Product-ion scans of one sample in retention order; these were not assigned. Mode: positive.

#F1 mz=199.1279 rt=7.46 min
<pre>
[103.0513,1.00]
[104.0470,0.75]
[118.0644,0.47]
[117.0567,0.40]
[130.0681,0.33]
[102.0456,0.22]
[105.0533,0.13]
[115.0593,0.12]
[111.0784,0.12]
[158.0802,0.11]
[119.0707,0.11]
[132.1044,0.10]
[93.0528,0.10]
[106.0547,0.09]
[109.0588,0.09]
[127.0463,0.09]
[145.0664,0.09]
[95.9999,0.09]
[100.0132,0.09]
[123.0957,0.09]
[157.0896,0.09]
[98.0990,0.08]
</pre>

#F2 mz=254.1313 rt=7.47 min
<pre>
[154.0650,1.00]
[155.0611,1.00]
[103.0507,0.90]
[117.0597,0.57]
[121.0664,0.52]
[133.0737,0.52]
[128.0373,0.46]
[132.0625,0.39]
[92.0440,0.37]
[145.0517,0.36]
[91.0498,0.36]
[130.0616,0.35]
[134.0673,0.25]
[182.0889,0.21]
[107.0838,0.19]
[120.0737,0.19]
[125.0378,0.19]
[127.0561,0.19]
[141.0533,0.18]
[153.0754,0.18]
[180.0566,0.17]
[126.0429,0.16]
</pre>

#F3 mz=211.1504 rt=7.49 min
<pre>
[115.0532,1.00]
[125.0654,0.47]
[108.0685,0.37]
[114.0830,0.31]
[97.0341,0.30]
[98.0594,0.29]
[91.0509,0.25]
[112.0233,0.21]
[139.1344,0.20]
[154.0694,0.16]
[105.0585,0.16]
[128.0459,0.16]
[94.0698,0.14]
[121.0757,0.14]
[181.0729,0.14]
[155.0604,0.13]
[117.0520,0.13]
[138.1257,0.13]
[151.0991,0.12]
[148.1244,0.05]
</pre>

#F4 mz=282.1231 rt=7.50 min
<pre>
[262.0885,1.00]
[282.1256,0.64]
[267.1189,0.57]
[96.0424,0.54]
[265.1337,0.40]
[263.0723,0.30]
[254.1175,0.29]
[116.0519,0.28]
[108.0672,0.27]
[155.1112,0.26]
[182.0730,0.25]
[103.0669,0.24]
[95.0048,0.23]
[158.0843,0.23]
[121.0615,0.20]
[145.0770,0.19]
[280.1366,0.19]
[105.1061,0.18]
[118.0611,0.18]
[268.1031,0.17]
[105.0442,0.17]
[266.1266,0.17]
</pre>

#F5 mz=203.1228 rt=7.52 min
<pre>
[118.0637,1.00]
[115.0512,0.57]
[117.0566,0.46]
[146.0607,0.44]
[105.0630,0.37]
[106.0575,0.35]
[134.0961,0.30]
[92.0424,0.23]
[119.0591,0.23]
[95.0660,0.22]
[120.0728,0.22]
[144.0688,0.22]
[162.0768,0.21]
[189.1484,0.20]
[103.0354,0.20]
[116.0472,0.19]
[147.0637,0.19]
[99.0390,0.18]
[93.0527,0.18]
[90.0372,0.17]
[179.0120,0.16]
[131.0476,0.16]
</pre>

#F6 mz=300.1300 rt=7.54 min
<pre>
[283.1084,1.00]
[130.0635,0.37]
[282.1285,0.21]
[103.0539,0.14]
[284.1140,0.11]
[128.0469,0.08]
[158.0750,0.08]
[145.0758,0.07]
[140.0492,0.06]
[169.0627,0.05]
[280.1542,0.05]
[125.0840,0.04]
[94.0459,0.04]
</pre>

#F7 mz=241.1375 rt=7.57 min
<pre>
[154.0663,1.00]
[182.0874,0.62]
[155.0671,0.61]
[115.0555,0.59]
[181.0735,0.43]
[140.0492,0.18]
[127.0508,0.17]
[156.0747,0.14]
[130.0661,0.14]
[146.0576,0.12]
[129.0659,0.10]
[128.0522,0.10]
[117.0709,0.10]
[183.0831,0.09]
[121.0729,0.08]
[135.0893,0.07]
[161.0389,0.07]
[105.0447,0.07]
[153.0536,0.06]
[133.0627,0.06]
[193.0861,0.06]
[167.0701,0.06]
</pre>

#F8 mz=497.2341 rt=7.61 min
<pre>
[497.2353,1.00]
[275.1332,0.01]
[304.2410,0.01]
[480.2062,0.01]
[110.0728,0.01]
[108.0426,0.01]
[467.8756,0.01]
[274.1426,0.01]
[123.0752,0.01]
[494.6640,0.01]
[495.1858,0.01]
[130.0309,0.01]
[276.0869,0.01]
[278.1160,0.01]
[335.1017,0.01]
[258.0849,0.01]
[404.8879,0.01]
[495.5174,0.01]
</pre>

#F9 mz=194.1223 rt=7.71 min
<pre>
[121.0634,1.00]
[103.0524,0.28]
[122.0674,0.10]
[91.0517,0.09]
[93.0653,0.06]
</pre>

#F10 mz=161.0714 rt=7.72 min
<pre>
[161.0732,1.00]
[134.0524,0.17]
[106.0599,0.17]
[120.0446,0.17]
[112.0461,0.16]
[133.0661,0.14]
[118.0581,0.13]
[104.0457,0.11]
[107.0714,0.10]
[105.0553,0.10]
[108.0515,0.10]
[135.0616,0.08]
[116.0615,0.06]
[121.0378,0.06]
[101.0202,0.05]
[110.0690,0.03]
</pre>

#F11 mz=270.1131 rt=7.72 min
<pre>
[103.0488,1.00]
[130.0694,0.88]
[115.0515,0.72]
[122.0528,0.49]
[108.0852,0.47]
[131.0578,0.34]
[253.1120,0.33]
[123.0619,0.29]
[105.0288,0.29]
[129.0509,0.27]
[94.0583,0.24]
[140.0672,0.24]
[101.0399,0.23]
[121.0685,0.23]
[91.0492,0.20]
[268.1137,0.20]
[127.0550,0.18]
[254.0729,0.16]
[117.0590,0.15]
[195.0747,0.12]
[251.9434,0.11]
[138.9661,0.09]
</pre>

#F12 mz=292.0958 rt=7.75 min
<pre>
[95.0651,1.00]
[290.1241,0.83]
[259.1018,0.38]
[274.1037,0.38]
[275.0995,0.38]
[261.1214,0.36]
[290.0094,0.36]
[116.0558,0.35]
[133.0832,0.33]
[274.9657,0.33]
[145.0655,0.32]
[146.1054,0.31]
[122.0630,0.30]
[167.0735,0.30]
[135.0883,0.27]
[247.0564,0.26]
[277.0615,0.26]
[271.1675,0.24]
[126.9852,0.21]
[289.1525,0.21]
[272.0849,0.21]
[95.8803,0.18]
</pre>

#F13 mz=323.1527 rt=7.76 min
<pre>
[307.1573,1.00]
[109.0768,0.85]
[321.2229,0.64]
[93.0422,0.53]
[275.0977,0.53]
[280.0766,0.53]
[119.0904,0.51]
[121.0599,0.49]
[155.1296,0.48]
[303.1257,0.48]
[160.0950,0.47]
[295.0910,0.44]
[108.0479,0.43]
[277.0982,0.43]
[130.0992,0.40]
[147.1150,0.40]
[270.1008,0.40]
[91.0600,0.38]
[261.1465,0.38]
[291.1068,0.36]
[282.0667,0.35]
[304.1809,0.35]
</pre>

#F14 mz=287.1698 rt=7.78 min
<pre>
[287.1680,1.00]
[267.1140,0.79]
[268.1156,0.28]
[121.0771,0.16]
[130.0658,0.16]
[254.1553,0.14]
[285.1620,0.14]
[91.0566,0.12]
[96.0610,0.12]
[105.0995,0.11]
[123.1035,0.11]
[115.0462,0.10]
[140.0373,0.10]
[109.0769,0.09]
[175.9445,0.09]
[163.1219,0.08]
[258.1389,0.07]
[105.0334,0.06]
[108.0420,0.06]
[124.9601,0.05]
[273.0685,0.05]
[268.7456,0.05]
</pre>

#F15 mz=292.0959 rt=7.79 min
<pre>
[292.0968,1.00]
[274.0878,0.11]
[290.1038,0.09]
[154.0597,0.08]
[105.0372,0.05]
[132.0509,0.05]
[140.0488,0.05]
[130.0548,0.05]
[146.0531,0.04]
[131.0578,0.04]
[104.0532,0.04]
[276.1848,0.04]
[121.0212,0.03]
[255.1883,0.03]
[103.0545,0.03]
[251.1458,0.03]
[246.1025,0.03]
[273.0626,0.03]
[249.0164,0.03]
[255.0571,0.03]
[273.9018,0.02]
[274.9404,0.02]
</pre>

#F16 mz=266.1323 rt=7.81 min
<pre>
[266.1284,1.00]
[181.0738,0.13]
[154.0756,0.09]
[110.9949,0.09]
[204.0857,0.09]
[99.0622,0.08]
[223.0912,0.07]
[109.0376,0.07]
[123.0842,0.07]
[264.1359,0.07]
[107.0499,0.06]
[129.0462,0.06]
[140.0508,0.06]
[249.1129,0.06]
[122.0738,0.06]
[98.0547,0.06]
[155.0540,0.05]
[201.1061,0.05]
[114.0240,0.04]
[122.9662,0.04]
[142.0498,0.04]
[169.0652,0.04]
</pre>

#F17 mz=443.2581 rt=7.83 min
<pre>
[233.1230,1.00]
[281.0881,0.76]
[319.1772,0.68]
[315.2386,0.66]
[274.1389,0.63]
[297.1464,0.61]
[371.1318,0.61]
[295.1838,0.54]
[355.1252,0.54]
[423.2853,0.54]
[426.2878,0.53]
[428.3061,0.51]
[299.9476,0.50]
[288.1372,0.49]
[116.0693,0.47]
[291.0969,0.46]
[424.2683,0.46]
[374.1964,0.43]
[251.1266,0.42]
[407.2122,0.41]
[286.0986,0.38]
[287.1254,0.38]
</pre>

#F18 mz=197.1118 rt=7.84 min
<pre>
[115.0492,1.00]
[154.0664,0.49]
[182.0848,0.20]
[127.0443,0.15]
[140.0488,0.14]
[181.0737,0.14]
[122.0635,0.12]
[183.1212,0.11]
[114.0387,0.11]
[116.0574,0.10]
[141.0534,0.10]
[131.0690,0.10]
[92.0491,0.09]
[128.0434,0.09]
[105.0556,0.09]
[118.0669,0.09]
[103.0533,0.08]
[132.0579,0.08]
[156.0711,0.08]
[89.0348,0.07]
[113.0486,0.06]
[129.0987,0.06]
</pre>

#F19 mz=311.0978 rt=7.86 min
<pre>
[135.0676,1.00]
[295.1187,0.96]
[132.0818,0.55]
[294.1146,0.51]
[293.1038,0.48]
[107.0569,0.46]
[123.0459,0.46]
[95.0329,0.42]
[119.0464,0.39]
[163.0373,0.39]
[291.1422,0.39]
[309.0770,0.37]
[281.1349,0.34]
[130.0672,0.32]
[108.0413,0.28]
[91.0474,0.27]
[280.0923,0.27]
[296.1251,0.26]
[282.1360,0.25]
[270.1352,0.23]
[148.9801,0.21]
[284.0366,0.21]
</pre>

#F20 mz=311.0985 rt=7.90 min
<pre>
[134.0612,1.00]
[292.1453,0.61]
[148.0428,0.59]
[293.0910,0.55]
[100.0348,0.46]
[294.1185,0.39]
[95.0298,0.38]
[295.1929,0.38]
[125.0645,0.37]
[135.0616,0.37]
[163.0607,0.34]
[309.1526,0.33]
[115.0503,0.31]
[269.1360,0.28]
[165.0757,0.27]
[131.0241,0.26]
[268.0802,0.25]
[278.0822,0.24]
[296.1283,0.24]
[116.0470,0.23]
[264.1071,0.21]
[167.0535,0.20]
</pre>

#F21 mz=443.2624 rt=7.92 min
<pre>
[251.1283,1.00]
[411.1520,0.68]
[305.1546,0.51]
[425.1999,0.51]
[130.0334,0.46]
[330.9572,0.46]
[144.1074,0.42]
[274.2158,0.42]
[308.1596,0.42]
[407.1553,0.42]
[293.1006,0.41]
[311.3553,0.41]
[393.2068,0.40]
[396.1477,0.39]
[285.1042,0.37]
[339.0904,0.36]
[234.1233,0.34]
[127.0759,0.33]
[335.2260,0.33]
[112.0244,0.30]
[323.1935,0.30]
[423.1826,0.30]
</pre>

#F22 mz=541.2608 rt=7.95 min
<pre>
[541.2592,1.00]
[335.1510,0.01]
[336.1425,0.01]
[322.1596,0.01]
[278.0839,0.01]
[287.0828,0.01]
[539.2248,0.01]
[436.9090,0.01]
[538.3209,0.01]
[116.1165,0.01]
[512.1875,0.01]
[136.0768,0.01]
[315.0955,0.01]
[428.2003,0.01]
[329.1959,0.01]
[296.0948,0.01]
[430.4091,0.01]
[291.1273,0.01]
[299.1375,0.01]
[151.0319,0.01]
[317.2125,0.01]
</pre>

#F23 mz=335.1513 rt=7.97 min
<pre>
[335.1518,1.00]
[333.1292,0.13]
[319.2043,0.09]
[316.1213,0.08]
[125.0632,0.07]
[130.0600,0.07]
[300.1732,0.06]
[333.2137,0.06]
[318.1804,0.06]
[315.1038,0.04]
[110.0525,0.04]
[317.1480,0.04]
[307.1677,0.04]
[156.1545,0.04]
[260.0830,0.04]
[122.0627,0.04]
[91.0463,0.04]
[135.1384,0.04]
[108.0440,0.04]
[248.1458,0.04]
[154.0556,0.03]
[275.0861,0.03]
</pre>

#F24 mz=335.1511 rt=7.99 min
<pre>
[335.1511,1.00]
[318.1807,0.15]
[316.1252,0.09]
[319.1845,0.08]
[95.0544,0.07]
[108.0503,0.07]
[137.0740,0.07]
[300.1747,0.07]
[130.0961,0.06]
[283.1671,0.06]
[123.0702,0.06]
[254.0766,0.06]
[97.0216,0.05]
[265.0856,0.05]
[315.2173,0.05]
[96.0400,0.05]
[122.0629,0.05]
[256.1024,0.05]
[301.1184,0.05]
[288.1607,0.05]
[124.0960,0.04]
[293.1624,0.04]
</pre>

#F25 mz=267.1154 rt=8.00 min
<pre>
[115.0501,1.00]
[103.0469,0.86]
[127.0374,0.84]
[91.0518,0.83]
[139.0975,0.81]
[159.0914,0.77]
[136.0784,0.75]
[143.0686,0.75]
[131.0653,0.73]
[98.0729,0.70]
[118.0635,0.67]
[94.0600,0.64]
[105.0746,0.61]
[130.0562,0.61]
[137.0733,0.58]
[104.0529,0.56]
[154.0603,0.56]
[107.9627,0.50]
[133.1020,0.39]
[98.8926,0.38]
[95.0403,0.34]
[98.9565,0.27]
</pre>

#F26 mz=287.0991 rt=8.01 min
<pre>
[267.1127,1.00]
[268.1166,0.44]
[285.1208,0.24]
[269.1189,0.18]
[117.0552,0.12]
[270.1294,0.09]
[169.0869,0.09]
[152.0661,0.08]
[115.0647,0.08]
[157.0720,0.07]
[170.0715,0.07]
[107.0784,0.07]
[113.0369,0.06]
[131.0684,0.06]
[167.1147,0.06]
[141.0460,0.06]
[255.1123,0.05]
[112.0688,0.05]
[119.0331,0.04]
</pre>

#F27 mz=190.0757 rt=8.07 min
<pre>
[103.0156,1.00]
[105.0276,0.27]
[104.0198,0.16]
[120.0478,0.16]
[175.0511,0.14]
[158.0781,0.13]
[121.0280,0.12]
[171.0936,0.12]
[131.0457,0.10]
[133.0223,0.10]
[106.0455,0.10]
[115.0483,0.10]
[188.0859,0.10]
[93.0595,0.09]
[117.0756,0.09]
[107.0193,0.09]
[116.0514,0.09]
[145.1097,0.09]
[98.0837,0.08]
[121.0875,0.08]
[118.0600,0.08]
[91.0521,0.07]
</pre>

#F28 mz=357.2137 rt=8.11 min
<pre>
[99.0435,1.00]
[121.0620,0.70]
[91.0516,0.46]
[103.0485,0.43]
[102.0846,0.38]
[296.0804,0.34]
[341.1741,0.29]
[320.2138,0.26]
[339.2029,0.26]
[345.3730,0.22]
[111.0962,0.20]
[285.1082,0.20]
[123.1194,0.19]
[250.1545,0.19]
[291.1872,0.19]
[339.1211,0.19]
[250.2383,0.18]
[272.0589,0.18]
[119.0800,0.18]
[94.0757,0.17]
[114.0335,0.17]
[301.1328,0.16]
</pre>

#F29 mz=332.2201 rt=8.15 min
<pre>
[96.0404,1.00]
[330.1460,0.45]
[103.0523,0.32]
[119.0824,0.29]
[136.0935,0.26]
[314.1492,0.26]
[123.0668,0.24]
[146.0620,0.24]
[315.1183,0.20]
[105.0759,0.19]
[137.0795,0.19]
[121.1103,0.17]
[298.1134,0.17]
[115.0447,0.16]
[291.1057,0.16]
[315.2113,0.16]
[91.0457,0.15]
[149.0956,0.15]
[301.2071,0.14]
[272.0995,0.14]
[317.0403,0.13]
[264.1100,0.06]
</pre>

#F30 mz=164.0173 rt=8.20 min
<pre>
[130.0641,1.00]
[103.0516,0.90]
[118.0331,0.58]
[104.0461,0.41]
[106.0849,0.40]
[120.0579,0.39]
[136.0248,0.37]
[148.0774,0.34]
[106.9971,0.30]
[138.0195,0.26]
[128.0193,0.25]
[102.0350,0.24]
[137.0211,0.24]
[147.0807,0.21]
[109.0591,0.20]
[91.0444,0.19]
[91.1260,0.10]
[105.0578,0.09]
[109.8865,0.08]
[115.9583,0.08]
[117.0501,0.06]
</pre>

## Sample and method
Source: Bacteria (unidentified marine isolate)
Acquired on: micrOTOF-Q II
Extract: ethyl acetate
Medium: A1 liquid medium
Method: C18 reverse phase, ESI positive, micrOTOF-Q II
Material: bacterial culture extract
Insecticidal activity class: C
Project: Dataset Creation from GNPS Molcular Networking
